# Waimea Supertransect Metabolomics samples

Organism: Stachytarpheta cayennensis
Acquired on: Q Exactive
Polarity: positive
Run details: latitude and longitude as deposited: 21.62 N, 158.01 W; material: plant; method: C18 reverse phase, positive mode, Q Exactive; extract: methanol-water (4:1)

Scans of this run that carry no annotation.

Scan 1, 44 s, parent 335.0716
n,mz,Relative intensity [%]
1,81.0341,14
2,85.0289,3
3,98.9845,100
4,109.0286,16
5,127.0393,5
6,158.9639,10
7,163.0599,9
8,173.0210,23
9,200.9744,23
10,261.0367,23

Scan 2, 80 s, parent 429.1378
n,mz,Relative intensity [%]
1,118.9718,5
2,147.0393,11
3,161.0184,56
4,175.0340,7
5,191.0291,9
6,217.0474,7
7,229.1004,7
8,236.9999,8
9,237.0343,100
10,429.1362,83

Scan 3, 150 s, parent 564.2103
n,mz,Relative intensity [%]
1,86.0067,8
2,132.0113,43
3,174.1021,6
4,187.1134,6
5,189.1275,14
6,199.1115,10
7,217.1217,27
8,245.1182,6
9,259.0807,6
10,348.1253,100

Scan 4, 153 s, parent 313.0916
n,mz,Relative intensity [%]
1,174.9005,4
2,175.0365,4
3,192.9108,5
4,207.0625,12
5,235.0573,100
6,248.9007,8
7,263.0520,8
8,281.0627,22
9,295.0785,10
10,313.0891,51

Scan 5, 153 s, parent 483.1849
n,mz,Relative intensity [%]
1,93.1211,6
2,96.0211,5
3,155.0323,6
4,236.8806,7
5,283.9170,7
6,314.0599,7
7,321.1308,21
8,483.1830,100

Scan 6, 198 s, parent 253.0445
n,mz,Relative intensity [%]
1,133.0284,17
2,161.0231,74
3,165.0543,7
4,179.0343,4
5,179.0703,5
6,189.0180,4
7,193.0494,100
8,199.0368,4
9,221.0181,9
10,235.1691,4

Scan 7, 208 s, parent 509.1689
n,mz,Relative intensity [%]
1,140.9856,23
2,158.9963,33
3,195.0650,78
4,239.0591,16
5,251.0586,94
6,255.0541,16
7,269.0691,37
8,297.0628,96
9,389.1265,100
10,403.1423,54

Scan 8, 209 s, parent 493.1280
n,mz,Relative intensity [%]
1,97.0286,2
2,105.0701,5
3,133.0648,14
4,145.0285,2
5,151.0389,11
6,152.0419,6
7,177.0542,15
8,195.0650,100
9,317.0655,4
10,321.0976,2

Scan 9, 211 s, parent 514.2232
n,mz,Relative intensity [%]
1,185.1319,10
2,190.0863,5
3,198.1034,13
4,201.1272,11
5,213.1272,100
6,231.1377,57
7,249.1481,58
8,276.1222,8
9,277.1302,19
10,308.1489,19

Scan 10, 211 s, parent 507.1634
n,mz,Relative intensity [%]
1,195.0651,7
2,251.1028,6
3,253.1191,23
4,270.1224,7
5,271.1306,11
6,301.0857,5
7,327.1023,51
8,345.1108,6
9,433.1830,54
10,507.1648,100

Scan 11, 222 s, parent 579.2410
n,mz,Relative intensity [%]
1,85.0289,10
2,159.1168,9
3,175.1480,6
4,181.0500,11
5,191.0703,9
6,191.8811,6
7,201.1635,13
8,202.1670,10
9,538.4272,7
10,579.2404,100

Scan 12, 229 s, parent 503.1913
n,mz,Relative intensity [%]
1,95.0859,4
2,145.1011,4
3,159.1168,4
4,187.1482,5
5,199.0364,23
6,201.1639,5
7,203.1430,6
8,213.0518,4
9,231.0626,100
10,263.0887,15
